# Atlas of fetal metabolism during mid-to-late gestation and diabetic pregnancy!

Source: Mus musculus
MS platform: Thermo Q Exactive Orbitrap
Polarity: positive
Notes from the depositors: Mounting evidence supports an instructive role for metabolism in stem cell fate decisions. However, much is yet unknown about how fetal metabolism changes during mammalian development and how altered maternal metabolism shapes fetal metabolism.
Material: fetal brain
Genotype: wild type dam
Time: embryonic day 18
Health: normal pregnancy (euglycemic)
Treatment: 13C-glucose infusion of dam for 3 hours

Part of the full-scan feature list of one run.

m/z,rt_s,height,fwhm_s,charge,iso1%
255.0965,788,8.3e4,37,1,14
212.0626,788,5.1e4,27,-,-
212.1313,788,4.3e4,118,-,-
175.1358,788,3.1e4,37,-,-
124.0409,788,1.7e4,427,-,-
139.0497,788,1.3e4,506,-,-
354.2832,788,7.6e3,27,-,-
244.0325,788,7.6e3,153,-,-
176.9610,788,6.9e3,76,-,-
286.2000,788,6.3e3,20,-,-
152.0467,791,9.0e4,622,-,-
212.0128,791,4.8e4,27,-,-
212.1733,791,1.8e4,34,-,-
171.9924,791,1.0e4,44,-,-
336.9135,791,1.0e4,17,-,-
145.0966,791,8.1e3,346,-,-
112.0505,791,7.5e3,181,-,-
113.0709,791,6.9e3,30,-,-
166.1432,791,5.9e3,83,-,-
231.1426,791,5.8e3,24,-,-
240.9242,791,5.2e3,51,-,-
218.9834,794,1.8e4,249,-,-
217.9492,794,1.6e4,240,-,-
103.0867,794,6.5e3,24,-,-
275.0898,798,2.8e4,273,-,-
330.0716,798,1.1e4,117,-,-
241.0847,798,1.0e4,339,-,-
185.1531,798,9.3e3,343,-,-
332.0525,798,8.4e3,222,-,-
271.2255,798,7.5e3,315,-,-
170.0921,798,6.4e3,90,-,-
163.0323,801,2.6e4,305,-,-
201.9721,801,1.8e4,201,-,-
354.0342,801,1.3e4,215,-,-
222.9200,801,1.3e4,301,-,-
178.9855,801,1.1e4,169,-,-
175.1379,801,1.0e4,17,-,-
340.0274,801,9.0e3,298,-,-
242.9062,801,8.5e3,31,-,-
185.9897,801,6.3e3,51,-,-
142.9476,805,7.7e4,204,-,-
621.1902,805,1.2e4,17,-,-
239.9314,805,9.6e3,288,-,-
240.9970,805,5.3e3,226,-,-
218.8945,805,5.1e3,34,-,-
136.1117,805,4.8e3,30,-,-
473.0998,808,2.8e4,20,-,-
252.1621,808,2.2e4,28,-,-
193.0011,808,1.1e4,177,-,-
218.1858,808,9.9e3,49,-,-
158.9214,808,9.4e3,205,-,-
189.1226,808,9.3e3,70,-,-
186.9111,808,8.3e3,153,-,-
189.0655,808,6.7e3,17,-,-
173.0165,808,6.2e3,17,-,-
106.9716,808,6.2e3,136,-,-
171.1199,808,5.7e3,295,-,-
212.3410,808,5.5e3,20,-,-
193.1428,808,5.2e3,80,-,-
124.0435,808,4.8e3,34,-,-
219.9884,808,4.7e3,24,-,-
451.1175,811,6.4e4,20,1,23
189.1619,811,1.8e4,27,-,-
220.9244,811,1.6e4,207,-,-
200.1275,811,7.9e3,350,-,-
225.1221,811,7.4e3,282,-,-
270.1799,811,7.1e3,270,-,-
244.2258,811,6.8e3,330,-,-
174.1483,811,6.7e3,316,-,-
260.0095,811,6.3e3,143,-,-
342.2006,811,6.1e3,95,-,-
183.9741,811,4.9e3,45,-,-
190.1311,815,3.4e4,27,-,-
203.0059,815,3.3e4,242,-,-
274.0557,815,2.5e4,291,-,-
144.1126,815,2.3e4,24,-,-
400.2218,815,1.7e4,20,-,-
242.9984,815,1.4e4,212,-,-
233.0978,815,9.3e3,20,-,-
382.1986,815,5.8e3,28,-,-
118.0904,815,5.5e3,73,-,-
118.0726,815,5.5e3,34,-,-
280.2623,818,3.5e4,14,-,-
211.1160,818,2.1e4,27,-,-
223.9535,818,1.8e4,291,-,-
189.1249,818,1.6e4,21,-,-
215.0154,818,6.5e3,115,-,-
126.0523,818,5.9e3,52,-,-
227.1994,818,5.8e3,164,-,-
288.2519,818,5.3e3,63,-,-
340.0399,818,5.2e3,24,-,-
122.9696,822,6.3e3,95,-,-
113.0709,822,5.4e3,144,-,-
94.0653,822,5.2e3,41,-,-
232.1172,822,4.8e3,24,-,-
212.1108,825,1.3e4,77,-,-
110.0600,829,5.2e3,63,-,-
325.8947,832,1.4e4,25,-,-
320.9270,832,7.2e3,25,-,-
278.8608,832,6.8e3,17,-,-
186.1847,832,5.2e3,98,-,-
274.9581,835,8.8e4,28,-,-
262.8870,835,8.7e4,28,-,-
279.9135,835,4.9e4,25,-,-
284.8689,835,4.7e4,31,-,-
306.8507,835,1.4e4,28,-,-
212.0712,835,1.1e4,38,-,-
366.9091,835,1.1e4,25,-,-
360.9044,835,1.0e4,21,-,-
469.0189,835,9.6e3,28,-,-
344.9272,835,9.6e3,21,-,-
473.9741,835,8.0e3,21,-,-
300.8427,835,7.8e3,17,-,-
325.8832,835,6.1e3,21,-,-
81.0451,835,5.6e3,137,-,-
272.2572,835,4.6e3,46,-,-
150.0262,835,4.6e3,49,-,-
161.0916,839,4.6e3,42,-,-
253.1464,839,4.4e3,21,-,-
212.0099,842,2.1e4,45,-,-
354.2831,842,5.2e3,25,-,-
200.9673,842,5.1e3,73,-,-
110.0713,846,4.5e3,56,-,-
212.0495,850,1.4e4,42,-,-
164.0912,850,8.2e3,313,-,-
203.0520,850,7.6e3,257,-,-
152.0700,850,6.0e3,195,-,-
100.0244,850,5.7e3,88,-,-
149.0826,850,5.4e3,32,-,-
123.1166,850,4.9e3,102,-,-
91.0542,850,4.7e3,24,-,-
192.1588,850,4.2e3,35,-,-
201.1117,853,8.9e3,340,-,-
536.1626,853,5.8e3,60,-,-
337.8975,857,1.7e5,25,-,-
354.9240,857,1.2e5,25,-,-
359.8793,857,4.4e4,28,-,-
400.8937,857,2.1e4,25,-,-
386.8163,857,1.3e4,21,-,-
405.8486,857,1.1e4,25,-,-
216.1224,857,6.3e3,295,-,-
213.1226,857,5.9e3,63,-,-
342.1683,857,5.4e3,195,-,-
153.0501,857,5.1e3,119,-,-
423.1811,857,4.5e3,28,-,-
342.8529,860,4.4e4,25,-,-
364.8347,860,3.6e4,25,-,-
300.2005,860,4.9e3,53,-,-
104.0591,860,4.5e3,35,-,-
212.0742,864,1.6e4,28,-,-
143.0480,867,8.9e3,295,-,-
139.0749,867,5.4e3,42,-,-
286.2001,867,4.5e3,35,-,-
275.0570,867,4.3e3,32,-,-
437.9232,867,4.2e3,25,-,-
185.0763,871,5.1e3,45,-,-
195.9734,874,6.8e3,254,-,-
709.7888,874,6.0e3,35,-,-
193.0941,881,4.6e4,281,-,-
223.9853,881,8.6e3,278,-,-
179.0099,881,5.4e3,91,-,-
220.1320,881,5.3e3,147,-,-
198.9611,881,5.0e3,25,-,-
78.9560,881,4.6e3,35,-,-
122.0061,885,4.8e4,308,-,-
220.9185,885,5.1e3,25,-,-
198.0964,885,4.9e3,60,-,-
202.0678,888,1.1e4,288,-,-
312.9989,888,7.6e3,260,-,-
384.2192,888,5.9e3,226,-,-
230.1739,888,5.4e3,70,-,-
175.1072,888,4.7e3,49,-,-
212.1789,892,3.4e4,25,-,-
434.8902,892,2.2e4,28,-,-
497.8857,892,1.1e4,24,-,-
212.1259,896,5.2e4,49,-,-
212.0576,896,3.9e4,18,-,-
212.0122,896,3.8e4,35,-,-
417.8635,896,1.1e4,21,-,-
204.1590,896,6.2e3,243,-,-
219.9883,896,5.8e3,168,-,-
199.0138,896,4.5e3,35,-,-
212.0524,899,2.1e4,38,-,-
198.0066,899,6.6e3,139,-,-
142.0514,899,6.6e3,237,-,-
421.3200,899,5.5e3,25,-,-
331.9427,899,5.5e3,142,-,-
103.0867,899,5.2e3,116,-,-
232.1899,899,5.1e3,24,-,-
110.0600,899,5.1e3,56,-,-
314.0479,899,4.9e3,77,-,-
166.1432,899,4.7e3,25,-,-
209.0682,902,2.3e4,257,-,-
200.2004,902,5.8e3,202,-,-
128.0815,902,5.2e3,70,-,-
205.1177,902,4.7e3,35,-,-
205.0036,902,4.6e3,46,-,-
354.2831,902,4.5e3,28,-,-
255.2307,902,4.3e3,42,-,-
227.1379,902,4.2e3,32,-,-
212.3409,906,4.8e3,42,-,-
225.0195,913,6.0e3,223,-,-
182.1169,913,4.7e3,67,-,-
206.1385,916,4.7e3,25,-,-
212.1370,920,1.9e4,222,-,-
197.0081,920,1.4e4,273,-,-
212.0498,920,1.3e4,56,-,-
277.0937,920,7.0e3,226,-,-
621.4417,920,5.6e3,31,-,-
212.0730,923,1.8e4,31,-,-
212.1183,923,1.4e4,42,-,-
221.0225,923,5.5e3,140,-,-
251.0535,923,5.2e3,151,-,-
279.0920,923,5.2e3,55,-,-
330.0717,923,4.5e3,35,-,-
137.9799,927,5.8e3,133,-,-
187.1322,931,6.6e3,212,-,-
216.1588,931,5.5e3,271,-,-
299.2569,931,5.2e3,70,-,-
255.2307,934,5.1e3,25,-,-
134.0444,934,5.0e3,42,-,-
223.9791,934,4.9e3,49,-,-
232.1170,937,5.7e3,230,-,-
92.0708,937,5.4e3,240,-,-
212.1770,941,2.9e4,59,-,-
212.1211,941,1.3e4,45,-,-
280.9826,941,8.6e3,267,-,-
239.1480,941,6.9e3,303,-,-
198.0161,941,6.5e3,115,-,-
78.9560,941,5.7e3,163,-,-
198.1483,941,5.1e3,24,-,-
267.9753,941,4.6e3,52,-,-
104.0591,941,4.4e3,38,-,-
536.1626,941,4.2e3,14,-,-
154.9897,941,4.1e3,28,-,-
291.0673,944,1.7e4,273,-,-
118.0723,944,5.4e3,199,-,-
94.0653,944,5.2e3,180,-,-
212.0592,948,4.9e4,45,-,-
300.1931,948,7.6e3,212,-,-
545.9964,948,6.8e3,164,-,-
294.0547,948,4.8e3,35,-,-
375.9356,952,1.4e4,223,-,-
352.9699,952,5.4e3,28,-,-
353.2053,952,5.1e3,191,-,-
212.1301,955,4.8e4,38,-,-
275.9769,955,6.2e3,174,-,-
252.0477,955,5.0e3,150,-,-
257.9663,958,6.7e3,202,-,-
454.8677,958,6.6e3,164,-,-
415.2093,958,4.5e3,34,-,-
212.0107,962,2.8e4,17,-,-
370.9804,962,8.4e3,230,-,-
432.8850,962,7.2e3,233,-,-
193.1427,962,4.8e3,17,-,-
155.9896,962,4.8e3,125,-,-
419.9128,962,4.5e3,79,-,-
212.0744,965,1.9e4,41,-,-
139.0749,965,4.6e3,17,-,-
124.0434,965,4.4e3,125,-,-
314.1779,965,4.4e3,34,-,-
221.0162,969,1.3e4,287,-,-
373.9434,969,8.4e3,195,-,-
166.1432,969,6.3e3,107,-,-
118.0817,969,5.2e3,268,-,-
445.0533,969,4.4e3,35,-,-
141.0504,972,4.7e4,328,-,-
311.9434,972,5.9e3,132,-,-
212.1267,975,4.3e4,35,-,-
212.0132,975,3.6e4,28,-,-
171.9923,975,1.6e4,31,-,-
213.1840,975,5.4e3,41,-,-
227.1379,975,4.5e3,21,-,-
173.0163,979,1.6e4,184,-,-
157.0280,979,1.1e4,332,-,-
212.0685,979,7.8e3,21,-,-
232.1898,979,5.0e3,86,-,-
198.1483,979,4.4e3,21,-,-
710.0750,982,7.9e3,52,-,-
118.0497,982,5.4e3,247,-,-
84.0811,982,4.6e3,18,-,-
375.9235,982,4.3e3,52,-,-
202.9172,986,6.4e3,264,-,-
189.1225,990,4.9e3,18,-,-
112.0505,990,4.6e3,97,-,-
198.0003,993,3.5e4,230,-,-
351.9357,993,2.6e4,195,-,-
403.9359,993,9.1e3,164,-,-
452.8789,993,6.2e3,156,-,-
217.0812,993,6.1e3,299,-,-
118.0904,993,5.3e3,114,-,-
122.0962,993,5.3e3,195,-,-
212.1108,997,1.2e4,104,-,-
277.9563,997,9.3e3,216,-,-
453.9009,997,5.1e3,45,-,-
352.9699,997,5.0e3,35,-,-
174.0127,997,4.7e3,76,-,-
143.0391,1000,1.3e5,264,-,-
274.9927,1000,2.6e4,216,-,-
250.9931,1000,2.5e4,195,-,-
290.0333,1000,1.4e4,294,-,-
233.9667,1000,1.4e4,174,-,-
212.1194,1000,8.7e3,42,-,-
437.9231,1000,7.4e3,135,-,-
337.9391,1000,7.1e3,170,-,-
260.9966,1000,6.8e3,177,-,-
140.0207,1000,5.6e3,237,-,-
421.3199,1000,5.1e3,55,-,-
271.0890,1000,4.6e3,48,-,-
355.9440,1000,4.4e3,24,-,-
220.1320,1000,4.4e3,21,-,-
251.9770,1003,2.0e4,209,-,-
346.9802,1003,1.9e4,191,-,-
247.9818,1003,1.3e4,159,-,-
378.8989,1003,1.1e4,219,-,-
245.0190,1003,9.2e3,135,-,-
256.9821,1003,7.1e3,195,-,-
325.9591,1003,7.1e3,181,-,-
161.0496,1003,5.1e3,31,-,-
219.9701,1003,4.6e3,83,-,-
110.0600,1003,4.2e3,52,-,-
279.0920,1003,4.1e3,24,-,-
274.9427,1007,1.5e4,198,-,-
239.9631,1007,9.9e3,284,-,-
180.0022,1010,7.5e3,135,-,-
450.0082,1010,7.1e3,167,-,-
124.0036,1010,6.9e3,288,-,-
216.0472,1010,6.7e3,160,-,-
144.0424,1010,6.6e3,205,-,-
220.1767,1010,5.6e3,194,-,-
189.1129,1010,5.5e3,31,-,-
282.9717,1010,5.3e3,79,-,-
206.1384,1010,4.7e3,73,-,-
299.2566,1010,4.7e3,24,-,-
139.0749,1010,4.6e3,62,-,-
200.1719,1010,4.5e3,41,-,-
193.1427,1010,4.4e3,34,-,-
251.0533,1010,4.2e3,34,-,-
212.1083,1014,1.9e4,76,-,-
445.1626,1014,5.2e3,34,-,-
281.9692,1014,5.1e3,86,-,-
178.9023,1014,4.6e3,41,-,-
116.1069,1014,4.3e3,35,-,-
203.9929,1017,7.1e3,181,-,-
227.1994,1017,4.8e3,38,-,-
221.0225,1017,4.2e3,14,-,-
212.1272,1020,4.4e4,76,-,-
174.0003,1020,1.7e4,187,-,-
212.1146,1020,1.6e4,66,-,-
156.0021,1020,7.3e3,159,-,-
304.9354,1020,6.1e3,107,-,-
136.9458,1020,5.7e3,230,-,-
288.2519,1020,4.4e3,34,-,-
197.0162,1024,7.1e4,201,-,-
212.1049,1027,4.9e4,111,-,-
212.1302,1027,3.7e4,52,-,-
300.9218,1027,1.0e4,230,-,-
269.0032,1027,9.5e3,188,-,-
162.0700,1027,7.2e3,198,-,-
222.9455,1027,7.0e3,138,-,-
220.9185,1027,5.4e3,104,-,-
189.1222,1027,4.8e3,48,-,-
438.8383,1027,4.3e3,45,-,-
137.9834,1031,3.7e4,308,-,-
297.9588,1031,3.2e4,208,-,-
195.9820,1031,2.6e4,187,-,-
374.9017,1031,2.0e4,191,-,-
215.9726,1031,1.2e4,170,-,-
199.9792,1031,7.4e3,184,-,-
123.0069,1031,6.6e3,254,-,-
314.0479,1031,6.1e3,114,-,-
118.0904,1031,4.6e3,42,-,-
273.9588,1034,4.4e4,198,-,-
178.9680,1034,1.0e4,118,-,-
96.9574,1034,1.0e4,343,-,-
102.0130,1034,6.4e3,198,-,-
187.1070,1034,5.0e3,31,-,-
214.1792,1034,4.9e3,59,-,-
198.0160,1034,4.8e3,45,-,-
199.9953,1038,2.1e4,187,-,-
259.9617,1038,5.8e3,247,-,-
437.8969,1038,5.6e3,145,-,-
112.0756,1038,5.5e3,69,-,-
211.8475,1038,5.1e3,55,-,-
216.1950,1038,5.0e3,34,-,-
213.1839,1038,4.6e3,41,-,-
288.1944,1038,4.2e3,38,-,-
212.0522,1041,2.0e4,17,-,-
359.9205,1041,9.7e3,163,-,-
173.1279,1041,9.0e3,360,-,-
103.0867,1041,5.0e3,121,-,-
314.1780,1041,4.8e3,27,-,-
219.9820,1045,3.8e4,212,-,-
212.1364,1045,1.8e4,55,-,-
196.9662,1045,1.1e4,191,-,-
422.8628,1045,9.9e3,121,-,-
299.9548,1045,5.1e3,100,-,-
180.9033,1045,4.7e3,38,-,-
418.8912,1048,1.6e4,201,-,-
260.9108,1048,8.5e3,52,-,-
